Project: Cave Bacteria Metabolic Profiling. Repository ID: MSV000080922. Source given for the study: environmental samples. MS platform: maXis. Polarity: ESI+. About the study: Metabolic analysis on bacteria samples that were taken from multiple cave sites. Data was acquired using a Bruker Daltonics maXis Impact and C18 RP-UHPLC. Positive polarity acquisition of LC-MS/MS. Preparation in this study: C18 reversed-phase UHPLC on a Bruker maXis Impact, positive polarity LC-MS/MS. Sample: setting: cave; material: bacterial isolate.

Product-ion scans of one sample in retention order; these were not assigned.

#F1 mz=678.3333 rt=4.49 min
678.329;2 675.356;2 564.269;3 563.271;8 451.191;3 450.188;10
354.136;11 353.135;56 327.209;5 327.146;3 326.205;25 326.142;16
325.140;100 258.061;18 245.132;2 244.128;3 241.059;2 240.052;5
230.156;2 229.154;14 212.147;6 212.056;2 211.143;55 184.151;7
183.149;60 129.100;2 116.071;12

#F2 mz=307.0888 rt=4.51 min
307.088;100 278.149;10 260.128;14 259.206;9 235.118;12 213.048;11
201.159;10 186.126;9 185.070;10 183.090;29 182.108;13 182.084;91
181.074;16 176.095;10 164.119;8 155.071;9 152.067;12 149.022;8
141.052;8 136.077;10 125.006;29 122.062;9 120.080;22 112.086;8
110.074;10 105.072;19 102.062;9 84.079;10

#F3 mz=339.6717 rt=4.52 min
326.141;16 325.141;75 307.131;9 296.102;28 294.159;10 283.098;11
260.068;8 258.061;80 257.076;8 240.050;32 231.122;14 227.080;10
214.068;10 213.066;45 212.059;18 202.058;9 199.087;14 195.054;27
185.070;100 181.076;17 167.060;85 163.062;9 146.033;20 140.050;12
127.049;8 116.071;29 103.056;8 95.026;10

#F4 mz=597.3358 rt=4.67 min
362.199;5 361.193;20 360.189;90 344.164;5 342.179;5 335.202;8
326.203;8 310.110;6 273.134;7 264.141;17 263.137;100 245.136;12
231.126;5 230.112;5 229.154;13 211.141;20 210.159;12 195.113;7
183.146;13 178.061;6 169.136;7 169.079;5 137.056;6 126.054;8
116.069;5 111.089;7 110.071;6 105.067;5

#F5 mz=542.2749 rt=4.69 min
505.248;21 475.214;33 447.217;39 399.199;30 367.157;26 365.214;30
337.221;45 312.154;37 284.157;39 266.126;31 263.139;23 261.125;23
255.106;20 252.136;20 245.127;33 240.167;24 233.135;34 229.153;60
217.130;55 213.085;84 187.108;35 183.147;100 167.080;28 156.077;25
155.081;57 136.075;96 120.080;20 116.070;36

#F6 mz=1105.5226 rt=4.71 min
1105.523;100 1085.542;2 1084.551;5 1083.550;3 1055.433;2 967.078;3
910.936;2 728.874;2 723.252;2 722.922;3 561.230;3 473.273;3
450.267;2 440.253;3 435.190;3 371.195;2 344.169;3 335.024;2
327.205;3 326.208;2 325.100;3 313.152;3 291.210;3 286.174;2
230.115;3 229.155;4 183.149;3 116.073;3

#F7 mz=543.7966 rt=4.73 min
533.238;22 477.256;23 473.273;23 386.180;21 364.172;13 358.182;28
337.158;23 314.193;15 312.153;21 284.155;17 266.158;15 262.131;13
261.132;48 255.113;16 245.129;24 234.142;20 233.137;61 230.154;14
229.153;100 217.133;19 213.085;35 212.112;15 183.147;44 155.080;24
120.080;16 120.054;17 116.070;95 86.094;14

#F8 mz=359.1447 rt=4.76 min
336.651;13 320.188;19 286.150;11 252.129;17 248.120;12 226.119;11
202.095;12 186.092;11 186.064;12 169.077;13 168.077;15 166.059;12
162.026;17 152.064;12 148.082;11 144.137;47 133.100;14 132.056;11
129.076;11 129.055;21 123.046;19 111.047;22 108.970;11 107.049;13
95.060;13 94.075;14 92.058;18 91.054;100

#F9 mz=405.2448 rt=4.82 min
374.124;10 348.693;13 347.680;13 340.190;12 339.206;10 337.661;10
335.717;13 320.263;11 318.136;11 307.076;11 294.151;14 258.068;11
235.104;11 223.143;18 215.119;18 214.118;100 179.075;13 175.122;10
159.051;15 155.098;10 149.071;21 146.038;10 137.065;11 129.102;17
123.119;12 120.079;16 118.038;10 86.094;12

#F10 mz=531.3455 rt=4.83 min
531.345;100 514.343;2 513.336;8 503.361;1 458.330;2 407.298;1
371.403;1 341.175;2 279.226;2 237.116;2 236.116;8 235.116;56
229.150;3 217.105;1 211.142;1 207.123;2 176.116;1 173.093;1
166.057;3 162.100;1 153.124;2 138.065;1 135.114;4 129.099;1
116.070;1 110.069;6 107.085;1 86.095;2

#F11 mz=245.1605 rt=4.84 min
189.072;4 180.077;4 172.074;4 167.066;4 164.082;4 156.057;4
155.061;8 153.063;5 148.074;6 146.110;4 145.078;13 144.078;100
143.157;4 143.070;15 142.070;4 139.058;4 132.076;6 125.074;5
123.079;6 120.078;9 120.044;5 117.068;8 112.041;4 110.071;4
109.056;4 107.046;3 84.081;5 63.945;4

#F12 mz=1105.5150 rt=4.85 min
1105.515;100 1103.516;4 1102.988;3 1098.339;3 1086.541;3 1085.551;4
1078.848;3 1077.524;5 1056.538;4 994.850;4 964.484;4 951.895;3
884.381;3 879.214;3 718.887;3 698.336;3 659.332;4 562.800;4
542.275;3 495.181;3 464.226;4 446.136;3 263.125;4 235.113;3
230.107;3 229.150;3 217.122;3 120.078;4

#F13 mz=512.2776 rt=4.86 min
486.270;4 485.270;4 453.145;3 388.215;3 354.178;3 284.129;4
266.124;9 266.089;6 258.126;5 257.124;21 256.139;18 241.149;17
238.094;8 230.155;14 229.151;100 202.138;8 201.136;46 183.147;6
155.077;5 133.084;3 132.078;22 129.100;4 120.078;8 110.076;4
109.074;46 101.069;4 86.097;4 82.064;4

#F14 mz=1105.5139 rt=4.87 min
1105.513;100 1102.561;4 1085.530;7 1084.518;5 1041.356;4 1004.484;4
889.916;4 814.419;4 774.171;4 768.959;5 698.378;4 459.872;4
415.684;5 360.185;5 326.198;8 304.088;4 301.151;6 268.208;5
266.122;6 244.121;6 233.133;4 230.126;4 230.105;6 229.148;6
173.130;5 129.105;5 116.089;4 86.096;6

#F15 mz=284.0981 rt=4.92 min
284.099;3 239.096;5 238.093;22 214.065;3 213.061;13 196.055;2
195.052;14 186.070;8 185.067;63 181.074;2 168.061;11 167.058;100
140.047;10

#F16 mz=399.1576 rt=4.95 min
308.192;6 267.128;18 266.123;100 265.039;6 248.111;16 246.009;5
237.097;6 236.132;6 224.079;5 221.120;5 215.080;9 213.060;26
211.133;5 209.120;5 209.087;5 197.069;6 195.054;17 185.068;21
167.057;22 153.133;7 153.069;5 130.061;5 129.099;6 116.071;7
113.112;5 112.080;5 110.069;7 102.052;5

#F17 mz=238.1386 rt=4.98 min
183.111;3 180.121;4 179.121;18 178.119;100 176.153;3 171.035;3
162.091;5 150.125;5 149.078;4 148.072;34 138.094;3 137.112;6
137.094;5 136.110;27 135.100;3 133.099;3 129.102;4 122.093;3
120.079;3 119.082;7 116.052;3 109.062;13 108.081;5 108.053;3
106.065;7 102.046;3 97.086;3 91.053;5

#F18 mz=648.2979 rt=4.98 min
648.295;100 574.339;31 551.249;24 477.222;20 422.171;25 390.197;21
360.183;27 351.193;20 327.199;24 327.159;22 326.201;43 325.125;42
298.186;20 298.135;25 297.130;89 245.121;25 244.120;24 230.149;25
230.107;20 229.153;25 217.133;46 213.118;21 211.145;20 183.148;53
172.114;27 129.099;25 116.067;41 87.046;20

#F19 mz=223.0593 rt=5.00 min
214.981;6 211.051;8 211.007;11 210.007;16 209.008;71 208.024;19
207.028;68 206.997;7 197.008;6 196.970;9 194.993;9 191.998;16
190.996;100 189.019;10 179.972;6 179.055;10 176.174;6 165.101;7
164.979;10 159.058;9 154.060;6 151.020;12 145.058;7 135.042;7
118.046;7 110.070;8 107.052;8 91.052;6

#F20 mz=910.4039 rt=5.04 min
910.404;100 903.093;7 797.323;21 723.083;8 698.268;9 686.266;8
659.364;7 611.296;7 609.320;7 609.142;7 606.066;8 592.587;8
574.214;9 569.489;8 562.146;7 540.288;8 517.442;10 411.136;7
406.238;8 360.177;8 359.260;8 326.190;10 235.091;8 229.148;12
227.093;9 211.142;7 201.112;9 146.059;7

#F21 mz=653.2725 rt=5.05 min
584.210;5 438.177;6 437.169;7 357.216;5 341.163;5 325.090;20
324.138;5 324.088;100 308.125;6 298.146;7 297.096;12 296.092;49
271.132;9 268.152;6 266.120;6 252.122;5 250.123;6 241.065;5
231.113;5 229.144;11 221.107;7 219.128;5 217.113;61 211.139;6
147.071;5 130.063;7 129.099;5 110.067;8

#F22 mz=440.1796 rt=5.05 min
324.092;2 309.131;3 308.128;7 296.096;5 282.139;5 281.139;27
280.136;100 267.123;3 266.121;6 262.124;4 238.092;2 224.076;3
214.065;3 213.059;13 212.074;4 195.049;13 186.067;2 185.065;14
183.148;3 169.068;2 168.059;2 167.056;9 130.061;3 110.069;4

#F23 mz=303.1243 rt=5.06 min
253.090;7 222.097;8 220.131;8 212.073;8 205.091;7 201.155;6
186.921;7 185.059;6 181.124;6 180.045;6 172.119;7 170.008;8
165.150;7 162.099;6 148.070;8 147.070;8 145.065;7 145.043;13
144.039;100 142.996;7 134.094;7 131.082;6 131.048;7 129.095;6
123.088;7 116.049;7 110.066;11 109.117;10

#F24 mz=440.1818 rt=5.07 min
308.132;8 281.140;20 280.138;100 266.115;2 262.124;3 224.073;7
214.063;4 213.062;19 198.084;2 196.051;2 195.050;13 186.072;5
185.066;18 169.075;3 167.056;10 110.071;5 98.095;3

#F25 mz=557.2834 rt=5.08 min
361.188;21 360.752;9 360.246;8 360.183;100 296.161;9 295.158;36
268.167;8 265.138;17 264.141;13 264.108;10 263.134;91 229.148;10
226.110;11 218.144;9 217.134;10 215.135;11 214.113;11 213.161;8
212.096;10 202.074;9 195.109;15 170.113;17 166.050;8 129.101;8
120.076;20 116.068;14 110.069;11 98.055;14

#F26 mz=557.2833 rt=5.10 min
361.185;28 360.182;90 328.075;7 312.128;7 309.131;8 308.125;10
295.158;36 281.142;15 280.138;20 264.136;19 263.132;100 244.110;7
217.127;9 213.122;9 208.098;8 203.071;7 195.105;12 187.075;8
177.090;9 170.114;15 166.086;8 159.088;8 129.100;10 126.054;13
120.078;15 117.090;7 116.066;7 110.068;9

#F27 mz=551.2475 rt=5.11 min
548.374;4 309.134;9 308.132;37 282.144;3 281.140;22 280.138;100
252.144;3 245.127;4 244.124;14 227.098;2 213.060;6 195.051;3
185.068;2 167.056;3 147.073;7

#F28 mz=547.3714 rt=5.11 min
547.371;58 529.358;3 407.303;2 406.296;6 308.132;36 295.209;3
294.167;3 280.138;100 262.121;4 252.147;6 251.144;25 244.121;11
227.100;2 224.077;3 223.150;7 213.062;4 185.063;6 178.129;3
167.104;3 167.060;5 166.055;5 165.113;2 147.073;5 138.055;3
135.113;3 130.046;3 129.098;4 110.068;4

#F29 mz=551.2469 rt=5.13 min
309.134;7 308.131;34 281.140;21 280.137;100 245.124;2 244.122;16
214.061;2 213.061;8 195.049;5 185.066;5 167.055;5 147.073;8
130.046;2

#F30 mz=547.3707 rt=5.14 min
547.371;12 507.244;3 367.815;2 341.206;3 319.116;3 314.160;3
308.131;25 307.254;2 299.130;2 293.160;3 280.136;100 251.142;12
244.160;3 244.123;10 229.148;3 213.061;3 195.053;3 185.065;4
183.118;3 180.177;2 178.126;3 167.056;4 147.076;6 136.071;3
110.067;3 104.049;2 101.082;3 81.071;3

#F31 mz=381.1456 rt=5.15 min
381.144;26 319.036;3 280.137;18 267.082;5 232.121;4 231.117;25
222.059;4 214.089;5 213.063;5 209.094;4 204.128;5 202.100;4
187.086;3 186.098;6 185.065;4 167.058;5 165.026;3 163.056;5
161.099;4 146.032;20 120.083;6 120.056;3 113.958;3 107.036;4
106.058;3 106.035;15 105.031;100 77.052;4

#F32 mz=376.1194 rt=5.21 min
342.164;8 331.206;11 331.118;17 330.115;41 327.770;8 312.106;9
295.183;9 280.136;9 263.125;8 252.068;8 238.119;8 225.124;9
224.075;11 213.061;22 195.049;33 186.097;8 186.077;8 185.066;100
168.060;13 167.055;69 143.068;8 130.059;9 123.038;10 120.073;11
116.077;8 113.090;9 106.066;8 104.053;9

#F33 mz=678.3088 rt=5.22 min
624.986;5 563.249;5 531.269;6 451.167;14 450.169;20 438.204;5
354.117;23 353.115;79 327.124;5 326.198;34 326.123;42 325.121;100
324.191;6 269.058;8 259.050;5 258.044;42 241.037;6 240.036;24
229.146;19 213.160;6 212.142;22 211.138;86 184.146;25 183.144;85
141.101;5 120.077;5 116.068;18 86.094;6

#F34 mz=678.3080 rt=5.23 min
563.250;12 531.268;6 450.163;15 360.189;4 355.124;4 354.119;10
353.115;65 328.131;4 327.121;4 326.201;20 326.124;19 325.122;100
259.044;7 258.044;20 240.173;4 240.040;13 229.151;14 223.140;4
213.143;5 212.142;6 211.138;80 197.124;6 184.150;7 183.145;63
169.126;4 156.096;4 147.073;4 116.067;19

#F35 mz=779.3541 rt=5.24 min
707.522;2 682.230;2 577.214;2 473.232;4 472.229;13 456.220;3
454.212;2 362.203;2 357.169;2 355.158;6 338.128;3 310.141;6
309.134;27 308.132;100 281.188;2 281.138;12 280.138;60 258.105;3
245.121;3 238.095;2 230.104;2 226.115;11 213.059;4 198.119;2
185.068;3 167.062;3 166.084;3 115.082;3

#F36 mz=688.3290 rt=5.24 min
632.768;6 493.979;6 461.184;6 460.184;17 364.140;14 363.181;8
363.136;62 337.145;7 336.143;13 335.141;100 327.202;8 326.197;20
268.160;7 268.065;12 245.124;8 240.070;6 230.161;6 229.148;11
227.100;7 211.139;64 184.147;8 183.144;44 169.138;6 168.110;6
151.124;6 116.068;9 104.047;8 86.094;6

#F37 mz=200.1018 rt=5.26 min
200.104;24 198.085;9 185.081;9 184.069;7 182.080;12 170.066;6
167.068;11 166.067;7 157.929;6 157.087;7 156.071;7 155.059;6
143.074;6 137.060;6 131.074;6 128.056;8 115.949;7 111.981;7
110.054;7 109.050;100 108.043;18 107.070;7 106.063;20 103.052;7
91.054;7 81.056;6 81.034;6 80.047;8

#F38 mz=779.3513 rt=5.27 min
663.313;12 581.000;11 521.690;11 473.230;20 466.091;14 463.165;19
454.250;13 425.062;12 400.101;12 395.692;11 377.122;12 375.177;17
360.181;11 348.867;12 309.135;34 308.132;61 280.138;100 261.120;12
241.113;12 229.155;15 229.120;19 211.138;21 199.103;12 187.105;14
160.034;12 120.079;21 102.058;13 95.013;11

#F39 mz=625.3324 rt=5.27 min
623.017;35 622.014;100 558.308;16 539.990;20 500.225;14 485.287;14
477.986;19 461.754;12 414.268;12 393.960;21 377.187;13 326.154;13
300.147;15 294.109;19 229.145;42 223.056;12 209.094;12 201.117;16
201.081;32 183.110;12 157.130;14 155.086;13 129.097;23 110.066;15
103.072;17 101.068;12 95.046;12 86.099;13

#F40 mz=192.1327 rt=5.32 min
192.132;15 189.012;8 161.998;8 161.048;8 150.087;15 149.080;9
148.077;9 143.001;8 142.070;9 138.060;11 137.052;12 135.039;29
134.053;8 120.050;9 119.046;100 117.081;8 116.894;9 110.071;10
109.981;8 109.061;8 108.982;9 107.071;9 107.048;14 103.054;9
102.991;11 96.940;11 92.058;9 91.053;28

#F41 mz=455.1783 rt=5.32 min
432.178;2 325.084;3 324.088;3 308.129;7 297.101;3 296.092;14
282.145;4 281.140;16 280.136;100 262.126;5 250.093;2 214.061;3
213.101;2 213.060;16 212.071;4 196.059;4 195.049;10 194.064;3
189.994;3 186.134;2 186.067;3 185.065;20 180.043;3 179.062;3
177.960;3 175.147;3 167.057;10 84.043;2

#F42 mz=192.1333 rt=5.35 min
192.132;11 185.103;9 183.016;11 175.113;11 168.974;10 165.997;9
160.023;10 156.965;9 150.095;11 149.107;12 138.065;10 136.042;9
135.038;40 120.050;27 119.047;73 116.013;11 113.969;10 110.093;9
110.069;11 108.077;10 107.046;34 105.071;28 101.030;12 100.080;13
91.053;100 91.000;14 90.904;10 82.051;15

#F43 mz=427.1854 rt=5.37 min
357.222;3 330.821;2 308.131;8 285.192;2 282.143;6 281.139;23
280.137;100 263.138;4 262.126;11 256.136;2 225.084;2 224.077;4
215.118;2 215.064;2 213.061;22 212.075;18 196.053;5 195.050;9
187.066;3 186.069;3 185.067;19 183.141;2 169.069;3 168.057;2
167.056;15 119.081;3 109.082;3 77.038;2

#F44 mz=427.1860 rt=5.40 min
392.231;7 355.409;8 323.212;8 308.125;9 287.014;8 281.139;23
280.182;8 280.135;100 262.126;12 254.190;7 252.077;7 233.188;9
224.083;11 214.079;8 213.062;17 212.076;9 208.026;7 206.056;7
203.074;7 195.054;19 185.067;15 183.139;11 167.057;11 147.108;12
133.064;13 129.099;11 120.075;14 110.068;8

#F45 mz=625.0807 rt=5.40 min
623.015;12 622.013;100 558.016;12 539.993;21 485.251;11 477.979;8
475.982;9 456.973;7 413.353;8 393.956;9 379.170;11 371.185;8
300.146;17 275.111;9 272.114;11 239.101;7 229.110;11 226.152;10
215.131;8 201.113;9 201.082;18 188.147;8 185.121;9 183.145;10
169.094;12 157.131;9 130.104;7 86.098;11

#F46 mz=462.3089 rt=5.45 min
368.188;5 363.268;7 362.257;6 328.699;5 314.120;29 308.112;6
295.081;5 263.154;4 249.159;28 249.088;5 248.159;100 235.109;5
213.060;6 203.154;13 202.154;55 175.116;5 132.075;4 131.060;5
129.101;7 128.109;5 121.082;6 120.096;6 120.076;25 110.066;6
107.046;6 105.069;7 100.107;8 86.095;5

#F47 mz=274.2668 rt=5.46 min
274.267;100 272.249;10 257.270;10 256.260;28 255.241;13 254.242;26
233.079;10 214.125;9 195.017;10 193.974;12 188.967;10 186.928;12
168.920;10 161.012;12 160.012;10 154.058;11 152.955;9 151.085;11
137.074;11 131.081;11 129.068;10 117.997;13 110.067;12 109.113;10
106.086;12 104.057;10 101.076;14 84.085;11

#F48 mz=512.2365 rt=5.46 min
467.246;9 455.309;8 452.189;8 426.218;11 406.840;8 347.695;8
314.116;8 309.133;11 308.132;29 301.121;9 294.082;8 281.139;13
280.137;100 266.124;10 264.145;8 237.148;9 237.047;8 223.077;9
213.055;16 212.075;14 209.097;12 198.166;9 147.109;8 136.070;9
129.099;13 127.086;8 110.069;31 86.095;8

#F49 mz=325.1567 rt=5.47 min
307.024;7 297.209;13 285.273;7 285.174;7 281.140;40 280.136;89
264.872;7 262.134;6 254.085;6 231.107;7 224.080;8 222.064;7
213.059;42 195.048;25 186.067;15 185.065;87 181.044;12 168.057;11
167.056;100 165.132;19 156.078;7 139.038;8 134.065;7 127.085;7
121.099;8 121.031;10 116.066;6 96.087;8

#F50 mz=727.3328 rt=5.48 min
514.819;8 499.192;18 403.146;33 402.144;34 376.148;9 375.152;23
374.194;9 374.150;99 358.195;8 327.197;8 326.197;30 307.071;12
302.153;9 289.061;14 270.187;8 251.150;9 250.184;8 231.095;9
230.177;8 229.149;15 212.140;8 211.140;72 184.147;10 183.143;100
183.101;8 159.084;10 86.091;8 84.043;9

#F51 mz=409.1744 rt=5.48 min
370.181;8 325.309;8 294.116;13 279.114;16 266.122;100 259.110;13
256.077;7 248.114;15 237.983;8 227.005;8 217.115;8 213.061;16
209.151;8 197.126;11 195.939;9 186.067;7 185.066;11 183.088;7
168.065;9 167.057;24 116.045;8 114.056;7 112.081;8 111.074;10
110.072;8 106.956;10 86.094;8 84.041;8
